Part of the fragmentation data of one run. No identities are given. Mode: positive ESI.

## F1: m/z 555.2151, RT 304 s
	[107.0815] 838
	[117.1112] 605
	[143.1029] 884
	[149.0917] 838
	[153.0922] 558
	[169.0802] 489
	[217.1424] 489
	[217.1863] 489
	[227.1246] 674
	[229.0674] 512
	[233.0768] 605
	[314.1872] 582
	[337.1078] 558
	[338.1091] 1000
	[364.1810] 558
	[365.1203] 535
	[410.2588] 512
	[419.2025] 582
	[435.1909] 744
	[516.3091] 535
	[532.9894] 512
	[546.2858] 558

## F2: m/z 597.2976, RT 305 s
	[109.0989] 222
	[111.0806] 241
	[125.0026] 213
	[145.0652] 269
	[153.0971] 222
	[163.0744] 629
	[223.0693] 222
	[233.0717] 213
	[247.0972] 222
	[268.1204] 213
	[287.1256] 213
	[308.1516] 222
	[358.9565] 250
	[366.1377] 231
	[369.3478] 213
	[397.2171] 213
	[499.2140] 213
	[536.1613] 324
	[566.2608] 213
	[567.3021] 213
	[577.2757] 213
	[595.3414] 1000

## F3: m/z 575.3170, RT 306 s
	[97.0996] 167
	[107.0822] 170
	[179.1025] 155
	[213.1132] 133
	[227.1250] 534
	[245.1352] 129
	[261.1089] 242
	[337.1034] 780
	[338.1090] 201
	[365.1343] 576
	[366.1395] 201
	[369.2240] 216
	[387.2341] 1000
	[388.2462] 167
	[399.2382] 220
	[415.2265] 322
	[416.2323] 170
	[538.3383] 144
	[539.3124] 318
	[557.3287] 333
	[558.3422] 197
	[559.3201] 129

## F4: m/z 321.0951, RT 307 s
	[105.0361] 67
	[115.0762] 57
	[122.1032] 67
	[153.1242] 62
	[179.1345] 51
	[180.1871] 57
	[203.1121] 57
	[221.1835] 57
	[233.1112] 57
	[265.2664] 85
	[266.2529] 146
	[270.2798] 57
	[271.2794] 111
	[282.2780] 203
	[283.2790] 239
	[300.2902] 188
	[301.2927] 429
	[302.1952] 57
	[302.2893] 57
	[318.2985] 378
	[319.1877] 64
	[319.3026] 1000

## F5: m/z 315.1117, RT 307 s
	[91.0617] 61
	[97.1000] 97
	[105.0318] 267
	[106.0328] 85
	[106.0881] 61
	[149.0585] 1000
	[150.0598] 136
	[177.0913] 252
	[177.1602] 57
	[264.2639] 167
	[268.2608] 110
	[269.2642] 125
	[272.1199] 59
	[279.1935] 61
	[279.2289] 68
	[282.2755] 269
	[285.2757] 55
	[295.2257] 78
	[296.2325] 66
	[297.1737] 72
	[300.2898] 146
	[313.3192] 343

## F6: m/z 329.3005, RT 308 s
	[105.0311] 260
	[121.1013] 57
	[133.0984] 52
	[135.1163] 48
	[141.0915] 57
	[149.0583] 1000
	[171.0975] 55
	[176.1507] 57
	[201.0573] 71
	[230.0343] 52
	[231.2123] 50
	[262.2217] 50
	[268.2614] 250
	[268.3026] 61
	[269.1598] 55
	[269.2666] 105
	[277.2172] 73
	[283.1239] 50
	[287.2839] 50
	[293.2147] 52
	[295.2183] 63
	[313.2082] 50

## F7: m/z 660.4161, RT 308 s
	[97.0634] 77
	[119.0860] 68
	[125.0937] 80
	[127.0066] 74
	[133.0824] 68
	[233.1749] 74
	[245.0719] 95
	[282.2842] 114
	[318.2981] 1000
	[319.3038] 234
	[337.1010] 80
	[351.2873] 71
	[359.1825] 71
	[359.2126] 74
	[365.1344] 228
	[378.1706] 74
	[395.1859] 77
	[451.9560] 71
	[459.2806] 74
	[467.2312] 77
	[519.3221] 71
	[547.3411] 68

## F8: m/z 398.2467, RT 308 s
	[99.0400] 70
	[111.0429] 87
	[125.0937] 77
	[199.0692] 84
	[203.1262] 74
	[223.1214] 84
	[236.1473] 94
	[245.1092] 70
	[269.2185] 67
	[275.1883] 84
	[282.2704] 191
	[293.1739] 70
	[295.2233] 111
	[300.1664] 67
	[300.2887] 1000
	[301.2928] 171
	[310.2561] 67
	[320.1746] 84
	[337.0942] 70
	[338.3187] 77
	[380.3176] 70
	[381.2992] 77

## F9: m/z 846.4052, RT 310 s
	[107.0839] 75
	[119.0839] 460
	[120.0881] 50
	[135.0788] 162
	[281.1377] 78
	[415.2101] 1000
	[416.2137] 302
	[417.2140] 57
	[432.2353] 221
	[433.2402] 93
	[437.1915] 439

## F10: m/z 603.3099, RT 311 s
	[125.0951] 136
	[153.0871] 90
	[163.0751] 56
	[171.1021] 101
	[227.1257] 485
	[228.1275] 101
	[245.1350] 85
	[318.3062] 59
	[365.1322] 284
	[366.1338] 112
	[379.2108] 87
	[397.2195] 357
	[398.2249] 152
	[415.2301] 1000
	[416.2339] 240
	[417.2371] 71
	[567.3184] 433
	[568.3149] 79
	[585.3243] 375
	[586.3293] 102
	[587.3269] 60
	[601.3683] 130

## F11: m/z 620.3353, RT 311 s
	[107.0843] 160
	[125.0940] 222
	[153.0898] 113
	[227.0618] 102
	[227.1258] 727
	[234.1034] 150
	[245.1375] 119
	[309.1331] 113
	[337.1038] 707
	[358.1811] 106
	[365.1351] 184
	[397.2179] 542
	[398.2229] 113
	[415.2292] 1000
	[416.2343] 365
	[442.2955] 113
	[567.3176] 768
	[568.3173] 232
	[585.3216] 816
	[586.3337] 218
	[603.3336] 150
	[604.3276] 116

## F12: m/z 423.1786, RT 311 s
	[105.0687] 700
	[107.0816] 633
	[111.0828] 667
	[111.1183] 633
	[125.1049] 900
	[153.0184] 700
	[155.1061] 700
	[181.0850] 733
	[195.1254] 900
	[201.1589] 667
	[217.1630] 933
	[221.1067] 800
	[233.0778] 800
	[302.2160] 733
	[320.1213] 1000
	[325.9853] 733
	[327.1134] 733
	[341.1478] 766
	[365.1285] 667
	[365.1835] 667
	[402.7151] 733
	[421.2567] 733

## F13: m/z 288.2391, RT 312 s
	[106.0848] 1000
	[107.0851] 100
	[149.0942] 41
	[151.1086] 54
	[153.0209] 42
	[154.0556] 41
	[161.0627] 44
	[162.1318] 41
	[165.1225] 41
	[202.1245] 42
	[227.1990] 452
	[246.1626] 41
	[265.1014] 41
	[270.2362] 95
	[270.2763] 131
	[279.9084] 41
	[286.2744] 68

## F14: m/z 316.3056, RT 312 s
	[104.9221] 91
	[105.0319] 283
	[106.0357] 134
	[106.0832] 127
	[119.0795] 98
	[123.0432] 76
	[124.9737] 91
	[133.0985] 80
	[149.0578] 1000
	[149.0894] 83
	[150.0622] 319
	[161.0173] 94
	[177.0926] 105
	[183.0971] 87
	[225.2142] 80
	[254.1842] 91
	[268.2703] 98
	[269.2645] 83
	[279.1937] 80
	[282.2683] 109
	[300.2794] 76
	[314.1662] 80

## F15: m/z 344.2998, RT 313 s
	[105.0313] 174
	[163.0741] 365
	[164.0788] 66
	[278.2817] 134
	[308.2932] 1000
	[309.2961] 220
	[326.3013] 158
	[327.3056] 59

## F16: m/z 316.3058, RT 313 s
	[105.0318] 278
	[106.0370] 90
	[106.0856] 92
	[114.1016] 61
	[119.0535] 56
	[119.0861] 58
	[125.0938] 52
	[149.0588] 1000
	[150.0597] 81
	[155.1013] 49
	[162.0888] 56
	[163.0724] 90
	[177.0858] 79
	[181.1172] 49
	[189.9530] 61
	[209.9522] 58
	[230.0496] 63
	[257.0833] 56
	[257.1152] 49
	[283.1443] 56
	[301.2251] 52
	[314.3296] 79

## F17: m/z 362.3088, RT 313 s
	[105.0324] 266
	[106.0358] 77
	[163.0734] 1000
	[164.0767] 70
	[308.2926] 45
	[342.2944] 47
	[344.3150] 252
	[345.3167] 74

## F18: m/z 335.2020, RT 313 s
	[105.0301] 306
	[149.0588] 1000
	[150.0639] 548
	[151.0700] 323
	[167.9989] 306
	[171.0508] 323
	[201.1280] 387
	[204.0597] 435
	[210.9876] 323
	[243.1586] 306
	[251.0402] 323
	[263.2371] 371
	[268.0425] 371
	[270.1199] 339
	[275.0732] 355
	[296.1706] 323
	[300.0496] 452
	[302.1920] 323
	[313.1558] 306
	[314.3003] 387
	[315.2385] 355
	[333.2057] 355

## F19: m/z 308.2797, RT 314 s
	[95.0837] 512
	[105.0321] 512
	[109.0948] 581
	[133.0986] 558
	[137.0939] 489
	[147.1175] 465
	[173.1295] 628
	[179.1506] 465
	[183.1322] 489
	[203.0272] 465
	[224.1325] 651
	[233.9955] 489
	[235.1252] 489
	[236.1201] 465
	[257.0961] 558
	[257.1949] 489
	[289.1744] 1000
	[289.2082] 628
	[290.2810] 535
	[291.1691] 558
	[291.2819] 489
	[306.2805] 768

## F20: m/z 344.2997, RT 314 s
	[93.0570] 51
	[105.0319] 474
	[106.0368] 81
	[107.0342] 45
	[107.0664] 45
	[123.1181] 49
	[127.1501] 45
	[135.0414] 49
	[158.0741] 45
	[163.0738] 1000
	[163.1027] 55
	[164.0766] 173
	[175.0995] 57
	[225.2216] 148
	[257.0704] 47
	[267.0179] 51
	[278.2812] 108
	[291.2672] 67
	[308.2920] 740
	[309.2967] 270
	[311.2255] 51
	[326.3024] 205

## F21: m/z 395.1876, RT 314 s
	[105.0324] 182
	[123.0427] 56
	[177.0898] 1000
	[178.0948] 121
	[201.1105] 159
	[273.1688] 148
	[274.1723] 51
	[377.1944] 82

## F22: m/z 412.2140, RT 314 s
	[105.0321] 124
	[177.0896] 1000
	[178.0928] 146
	[201.1099] 88
	[273.1685] 75
	[377.1937] 150
	[395.2076] 43

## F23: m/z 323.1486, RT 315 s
	[103.0568] 66
	[105.0327] 107
	[115.0558] 90
	[131.0899] 74
	[133.0620] 63
	[160.0525] 63
	[161.0594] 129
	[176.0808] 129
	[177.1655] 74
	[185.0986] 74
	[194.0908] 63
	[207.1097] 74
	[261.1057] 66
	[267.2584] 66
	[269.1155] 112
	[280.1844] 74
	[280.2876] 68
	[282.1212] 129
	[289.1741] 74
	[305.1783] 74
	[321.1072] 1000
	[321.2032] 282

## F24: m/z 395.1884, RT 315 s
	[101.0644] 56
	[105.0314] 87
	[111.0428] 60
	[115.0548] 65
	[138.1015] 58
	[159.0855] 67
	[177.0884] 1000
	[178.0944] 147
	[195.1208] 60
	[201.1107] 176
	[209.1173] 53
	[213.1153] 53
	[259.1721] 67
	[260.1524] 62
	[261.1057] 53
	[273.1658] 258
	[275.1916] 53
	[321.1749] 56
	[335.1300] 60
	[337.1059] 136
	[357.2220] 94
	[387.2425] 56

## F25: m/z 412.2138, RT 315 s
	[91.0540] 60
	[95.0874] 56
	[105.0313] 313
	[107.0835] 47
	[111.0449] 47
	[119.0831] 176
	[123.0387] 60
	[125.0581] 56
	[135.0766] 118
	[173.0796] 49
	[177.0889] 1000
	[178.0935] 188
	[193.1563] 56
	[201.1105] 163
	[202.1133] 56
	[239.2708] 79
	[249.1503] 58
	[251.1596] 54
	[273.1689] 139
	[278.0949] 51
	[296.1429] 51
	[377.1928] 90

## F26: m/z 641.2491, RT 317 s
	[107.0836] 1000
	[133.1008] 795
	[143.0849] 568
	[155.0838] 818
	[163.0799] 614
	[199.1478] 773
	[213.0487] 568
	[231.1272] 682
	[256.0673] 523
	[275.0797] 614
	[333.2912] 568
	[341.1883] 545
	[354.7165] 591
	[365.1314] 1000
	[373.0328] 545
	[425.3268] 545
	[510.2375] 545
	[517.2358] 614
	[519.7891] 614
	[634.2372] 545
	[639.3720] 886
	[639.4529] 545

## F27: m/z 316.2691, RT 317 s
	[89.0768] 76
	[104.0665] 69
	[105.0310] 385
	[105.9755] 76
	[106.0846] 454
	[107.0845] 69
	[131.0786] 63
	[131.9564] 63
	[149.0579] 1000
	[150.0601] 114
	[163.0215] 69
	[163.0723] 161
	[177.0893] 224
	[182.0950] 73
	[201.0461] 76
	[237.1476] 82
	[248.1254] 73
	[255.2285] 773
	[256.2365] 218
	[269.0491] 69
	[274.2888] 73
	[279.2301] 107

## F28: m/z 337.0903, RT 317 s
	[105.0341] 164
	[133.9646] 158
	[173.1346] 130
	[177.0994] 137
	[181.1171] 137
	[195.0976] 137
	[220.0260] 164
	[227.0708] 137
	[236.1444] 130
	[240.1267] 144
	[254.2476] 137
	[291.0842] 144
	[301.2180] 151
	[303.3092] 171
	[316.1957] 192
	[319.0658] 137
	[319.2824] 130
	[335.2176] 1000

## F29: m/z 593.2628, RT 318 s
	[171.0784] 101
	[195.0764] 104
	[211.0731] 135
	[221.0958] 107
	[223.0744] 118
	[225.0855] 107
	[226.0938] 102
	[239.0667] 170
	[261.1229] 75
	[263.1438] 94
	[265.0894] 80
	[267.1009] 87
	[278.0944] 68
	[311.1260] 276
	[312.1300] 85
	[313.1416] 68
	[365.1281] 80
	[557.2764] 70
	[575.2787] 1000
	[576.2809] 484
	[577.2794] 131
	[591.3428] 106

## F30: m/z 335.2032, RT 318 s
	[106.0367] 333
	[131.0855] 389
	[132.9884] 371
	[138.0873] 519
	[139.1102] 426
	[149.0270] 407
	[149.0589] 1000
	[150.0601] 371
	[163.0749] 352
	[165.0842] 463
	[177.0862] 537
	[225.1068] 500
	[235.1678] 463
	[259.9154] 352
	[271.2942] 426
	[278.0853] 426
	[297.2905] 463
	[333.2011] 963
	[333.2296] 463

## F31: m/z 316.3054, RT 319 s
	[95.0778] 54
	[105.0323] 334
	[106.0586] 52
	[106.0858] 217
	[123.1225] 46
	[129.8863] 54
	[133.9393] 52
	[149.0574] 1000
	[149.0944] 54
	[150.0605] 69
	[151.1061] 52
	[177.0893] 323
	[197.1524] 48
	[198.0103] 48
	[237.0832] 52
	[255.2289] 213
	[283.1371] 52
	[296.1704] 54
	[298.3077] 52
	[298.6871] 48
	[299.1993] 56
	[308.1551] 56

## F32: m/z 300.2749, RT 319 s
	[177.0884] 52
	[252.2659] 134
	[253.2690] 48
	[257.2467] 65
	[264.2706] 94
	[265.2732] 49
	[282.2767] 1000
	[283.2809] 303
	[284.2831] 57

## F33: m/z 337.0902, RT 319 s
	[107.0383] 133
	[125.0937] 111
	[131.0831] 133
	[149.1282] 111
	[150.0644] 138
	[152.0142] 111
	[153.0381] 116
	[159.0454] 121
	[165.1276] 111
	[183.0244] 138
	[191.0312] 155
	[194.1074] 121
	[199.0973] 127
	[221.2278] 121
	[246.0782] 160
	[249.1033] 116
	[250.0110] 116
	[281.0970] 127
	[318.2175] 116
	[330.1155] 133
	[335.1557] 121
	[335.2159] 1000

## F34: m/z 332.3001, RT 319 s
	[105.0323] 308
	[106.0369] 40
	[125.0582] 44
	[131.0831] 40
	[141.1317] 49
	[149.0585] 1000
	[150.0593] 84
	[151.0915] 40
	[173.1118] 40
	[196.1364] 44
	[219.2039] 42
	[221.1214] 44
	[295.0799] 46
	[303.1880] 40
	[314.1238] 40

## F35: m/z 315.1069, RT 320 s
	[105.0323] 356
	[106.0359] 96
	[149.0582] 1000
	[150.0595] 107
	[151.1060] 49
	[161.1307] 49
	[177.0894] 87
	[255.2321] 56
	[277.2130] 71

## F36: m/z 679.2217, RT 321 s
	[106.0880] 41
	[123.0805] 46
	[150.0585] 48
	[163.0722] 73
	[337.1026] 511
	[338.1068] 142
	[362.3216] 164
	[365.1336] 1000
	[366.1375] 313
	[367.3024] 46
	[453.2584] 42
	[503.2240] 41

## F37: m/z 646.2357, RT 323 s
	[105.0321] 149
	[149.0583] 1000
	[150.0614] 108
	[315.1206] 336
	[316.1243] 70
	[332.1471] 80
	[337.1033] 449

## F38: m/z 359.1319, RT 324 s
	[105.0322] 678
	[106.0343] 72
	[149.0583] 1000
	[150.0610] 150
	[151.0674] 45
	[163.0743] 850
	[164.0774] 96

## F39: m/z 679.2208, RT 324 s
	[163.0715] 81
	[337.1031] 581
	[338.1070] 102
	[339.1069] 43
	[365.1341] 1000
	[366.1386] 368

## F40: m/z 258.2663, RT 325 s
	[105.0339] 236
	[113.0609] 274
	[116.9973] 236
	[117.0898] 406
	[118.0923] 217
	[131.1059] 217
	[153.0837] 226
	[163.0751] 1000
	[164.0776] 311
	[164.1557] 208
	[168.0864] 255
	[171.1990] 226
	[175.0969] 245
	[179.1771] 236
	[207.1772] 453
	[221.1481] 208
	[227.1487] 302
	[232.1015] 264
	[239.1510] 274
	[240.2670] 689
	[241.2679] 604
	[254.0638] 292

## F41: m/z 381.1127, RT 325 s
	[118.0750] 492
	[121.0576] 384
	[124.9426] 369
	[154.0482] 338
	[165.0894] 354
	[199.1338] 446
	[214.0975] 369
	[226.0832] 462
	[245.1342] 354
	[259.0986] 323
	[279.2314] 431
	[289.1671] 354
	[291.1946] 1000
	[292.1891] 323
	[318.1679] 354
	[338.1068] 323
	[345.2398] 384
	[359.1826] 384
	[360.2611] 369
	[364.2864] 400
	[379.1536] 338
	[379.2949] 692

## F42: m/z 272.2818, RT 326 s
	[97.0987] 553
	[97.9804] 605
	[105.0300] 553
	[107.0857] 579
	[121.0992] 500
	[133.0343] 685
	[146.9752] 605
	[149.1331] 553
	[156.1031] 605
	[158.0691] 632
	[169.0131] 527
	[175.0049] 632
	[210.1854] 500
	[233.0779] 1000
	[235.2053] 527
	[237.1843] 527
	[242.1489] 632
	[244.1547] 553
	[250.1463] 527
	[253.2342] 605
	[254.2826] 500
	[267.0634] 632

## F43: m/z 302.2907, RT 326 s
	[95.0826] 58
	[113.0603] 60
	[123.1169] 83
	[177.0411] 41
	[241.2648] 60
	[254.2789] 74
	[255.2852] 57
	[266.2850] 121
	[284.2932] 1000
	[285.2960] 212
	[286.2949] 81

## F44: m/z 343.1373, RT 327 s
	[105.0312] 622
	[106.0344] 76
	[125.0582] 57
	[139.1101] 46
	[143.1059] 52
	[153.0946] 48
	[163.0742] 1000
	[164.0767] 191
	[179.0307] 46
	[195.1698] 46
	[201.0686] 48
	[215.0207] 61
	[279.2334] 52
	[291.2333] 48
	[307.1892] 59
	[307.2274] 59
	[311.2502] 59
	[312.7018] 48
	[325.2371] 52
	[327.0793] 54
	[327.1744] 48
	[340.2534] 72

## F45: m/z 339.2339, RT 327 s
	[163.0748] 45
	[337.1027] 1000

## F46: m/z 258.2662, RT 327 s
	[89.0636] 224
	[95.0797] 224
	[105.0336] 243
	[106.0308] 215
	[109.1010] 206
	[113.9635] 271
	[119.8923] 215
	[125.0960] 346
	[137.1334] 224
	[151.1086] 243
	[163.0714] 720
	[164.0767] 271
	[171.0949] 243
	[183.1024] 243
	[188.0833] 234
	[189.1113] 421
	[203.1773] 271
	[218.0692] 299
	[225.1844] 355
	[240.2679] 1000
	[241.1950] 215
	[255.1391] 299

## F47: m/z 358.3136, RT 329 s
	[105.0322] 150
	[163.0739] 1000
	[164.0772] 56
	[322.3058] 148

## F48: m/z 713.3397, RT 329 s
	[107.0466] 550
	[120.0774] 550
	[129.0507] 625
	[137.0636] 600
	[157.0858] 575
	[199.1086] 600
	[217.1542] 650
	[231.0275] 600
	[243.1368] 600
	[243.1740] 550
	[275.1753] 575
	[318.8385] 625
	[337.0998] 600
	[366.1368] 1000
	[369.1302] 675
	[410.4361] 650
	[558.2468] 625
	[648.8051] 600
	[651.4056] 575
	[680.3286] 675
	[698.8782] 600
	[710.3884] 600

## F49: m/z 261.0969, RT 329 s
	[147.1175] 121
	[167.1058] 109
	[201.1561] 121
	[212.0863] 121
	[225.1440] 75
	[227.1651] 75
	[229.1036] 132
	[241.2710] 132
	[243.2298] 126
	[251.1157] 172
	[258.2807] 207
	[259.1463] 121
	[259.2813] 1000

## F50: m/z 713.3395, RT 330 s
	[101.0604] 590
	[111.0463] 693
	[125.0960] 615
	[146.0919] 615
	[184.0803] 615
	[200.1169] 667
	[201.1251] 667
	[219.9876] 590
	[353.2763] 641
	[365.1288] 1000
	[402.9385] 744
	[404.2206] 641
	[421.2200] 615
	[435.2491] 641
	[440.0655] 641
	[447.7141] 615
	[448.2275] 693
	[500.5832] 615
	[536.1660] 641
	[576.6788] 693
	[710.4347] 898
	[711.4340] 846

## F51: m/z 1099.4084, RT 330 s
	[131.0831] 631
	[142.9419] 431
	[155.0813] 415
	[161.0904] 1000
	[211.1088] 461
	[213.0980] 477
	[221.1273] 631
	[417.2439] 692
	[679.3019] 585
	[680.3041] 415
	[739.3309] 631
	[740.3133] 461
	[799.3416] 569
	[800.3427] 969
	[859.3762] 446
	[860.3685] 677
	[883.2272] 477
	[919.3937] 431
	[980.4203] 492
	[1095.5021] 585
	[1097.4501] 431
	[1097.5258] 538

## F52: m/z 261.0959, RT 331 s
	[92.0547] 452
	[113.0579] 452
	[184.9472] 500
	[187.1437] 548
	[203.1744] 1000
	[218.1396] 619
	[250.1273] 476
	[259.1689] 476
	[259.2810] 953

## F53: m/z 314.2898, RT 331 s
	[95.0828] 59
	[105.0317] 483
	[117.0553] 54
	[119.0448] 52
	[123.1181] 66
	[133.0617] 52
	[142.0898] 52
	[149.0584] 1000
	[150.0614] 122
	[161.1253] 52
	[163.1484] 54
	[177.0880] 152
	[179.0999] 50
	[179.1185] 50
	[186.0167] 52
	[229.1938] 48
	[249.1221] 50
	[266.1090] 54
	[279.2336] 93
	[296.2931] 102
	[297.2971] 68
	[312.2766] 48

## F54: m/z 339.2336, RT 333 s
	[163.0703] 108
	[165.1658] 43
	[245.1558] 41
	[280.2341] 46
	[317.1730] 51
	[332.2282] 41
	[337.1019] 1000
	[337.2306] 88

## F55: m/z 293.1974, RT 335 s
	[101.0608] 248
	[105.0646] 227
	[106.0369] 237
	[117.0747] 227
	[127.0022] 258
	[133.1122] 258
	[137.0961] 402
	[149.0935] 412
	[151.1105] 650
	[152.1098] 258
	[159.1131] 423
	[162.1368] 237
	[171.0975] 299
	[177.1201] 299
	[193.1266] 237
	[205.1188] 248
	[223.1305] 588
	[237.2179] 454
	[251.1471] 258
	[263.1401] 248
	[275.2002] 1000
	[291.1956] 598

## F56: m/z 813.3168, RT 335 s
	[105.0748] 407
	[111.0764] 407
	[119.0838] 390
	[155.0863] 390
	[155.1036] 373
	[167.0852] 508
	[169.1020] 441
	[173.1241] 424
	[175.1127] 424
	[181.1010] 1000
	[237.0802] 390
	[239.1879] 390
	[252.1911] 492
	[322.1021] 424
	[409.2728] 407
	[513.2386] 458
	[553.7976] 407
	[608.6937] 424
	[692.2869] 407
	[732.3566] 508
	[763.3173] 458
	[763.7952] 458

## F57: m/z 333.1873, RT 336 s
	[105.0310] 389
	[106.0320] 41
	[149.0578] 1000
	[150.0586] 48
	[155.0887] 46

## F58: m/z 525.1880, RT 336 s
	[109.0661] 857
	[114.9461] 786
	[163.1119] 857
	[169.1061] 928
	[173.1006] 964
	[180.0110] 750
	[185.0932] 1000
	[205.1630] 786
	[221.1214] 821
	[238.0976] 786
	[241.1536] 786
	[275.1356] 1000
	[305.2234] 821
	[306.1069] 821
	[356.0995] 857
	[365.1269] 857
	[461.1958] 857
	[469.3438] 893
	[488.2846] 786
	[488.3286] 786
	[491.3163] 786
	[496.2201] 928

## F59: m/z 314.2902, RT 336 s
	[99.0815] 54
	[102.0883] 48
	[105.0327] 286
	[123.0453] 46
	[127.1053] 58
	[143.0822] 52
	[144.0574] 54
	[147.0764] 52
	[149.0582] 1000
	[150.0602] 117
	[164.1531] 54
	[177.0899] 153
	[193.0977] 46
	[196.1375] 44
	[250.0865] 46
	[261.2600] 50
	[268.1953] 44
	[277.2145] 89
	[294.2126] 74
	[296.2320] 60
	[296.2943] 89
	[312.3226] 87

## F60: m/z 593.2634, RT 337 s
	[129.0696] 178
	[194.0715] 139
	[196.0874] 232
	[197.0593] 162
	[211.0741] 290
	[223.0744] 463
	[225.0876] 232
	[237.0872] 205
	[240.0710] 224
	[249.0911] 154
	[293.1154] 143
	[295.1258] 212
	[305.1527] 170
	[311.1291] 143
	[313.1375] 143
	[317.1172] 143
	[337.1037] 351
	[392.3120] 147
	[531.2560] 143
	[575.2771] 1000
	[576.2824] 301
	[577.2945] 178

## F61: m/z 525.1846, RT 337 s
	[97.1026] 512
	[132.0843] 535
	[158.1016] 582
	[173.1346] 582
	[203.1433] 558
	[211.0944] 651
	[213.1125] 535
	[276.1226] 605
	[295.1790] 1000
	[312.0975] 558
	[317.1332] 535
	[323.1199] 558
	[324.2395] 535
	[337.1022] 674
	[411.0687] 535
	[471.3488] 744
	[475.3890] 582
	[486.0906] 605
	[490.3737] 628
	[507.3298] 791
	[523.2988] 582
	[523.3325] 837

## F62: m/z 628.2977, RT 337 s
	[187.1112] 217
	[211.0728] 207
	[223.0746] 317
	[224.0818] 86
	[235.0716] 91
	[235.1107] 96
	[237.0905] 186
	[239.0698] 91
	[263.1041] 91
	[263.1513] 101
	[291.1391] 86
	[295.1331] 106
	[305.1468] 108
	[329.1181] 144
	[331.1342] 101
	[423.2382] 88
	[575.2781] 1000
	[576.2820] 385
	[577.2820] 131
	[581.1851] 111
	[593.2905] 108
	[594.2848] 113

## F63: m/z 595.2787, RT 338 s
	[107.0472] 110
	[123.0438] 84
	[163.0752] 94
	[187.1099] 138
	[211.0755] 119
	[221.0941] 114
	[222.0997] 103
	[223.0740] 87
	[235.0767] 85
	[235.1104] 78
	[263.1404] 186
	[279.1370] 243
	[281.1504] 91
	[295.1295] 113
	[297.1447] 93
	[383.1602] 80
	[409.2153] 191
	[559.2828] 1000
	[560.2839] 664
	[561.2911] 169
	[575.2755] 163
	[577.2912] 248

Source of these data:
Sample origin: Homo sapiens
MS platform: maXis
Study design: Skin swabs from two human subjects were collected over a grid of body sites and time points to map molecules across the skin surface. Beauty products, chemical standards, cosmetic ingredients, human cells and microbe extracts were run as references for molecular networking.
Preparation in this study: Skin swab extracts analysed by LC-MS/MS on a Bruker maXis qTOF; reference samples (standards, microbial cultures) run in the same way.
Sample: material: skin swab
Study: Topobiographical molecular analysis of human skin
